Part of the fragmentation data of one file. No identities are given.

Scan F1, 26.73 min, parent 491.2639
223.114 ... 533
265.156 ... 991
275.147 ... 430
283.169 ... 403
293.153 ... 2046
294.158 ... 515
311.165 ... 10000
312.168 ... 2517
313.172 ... 405
329.176 ... 841
395.221 ... 612
413.231 ... 1050
431.243 ... 4573
432.247 ... 1299
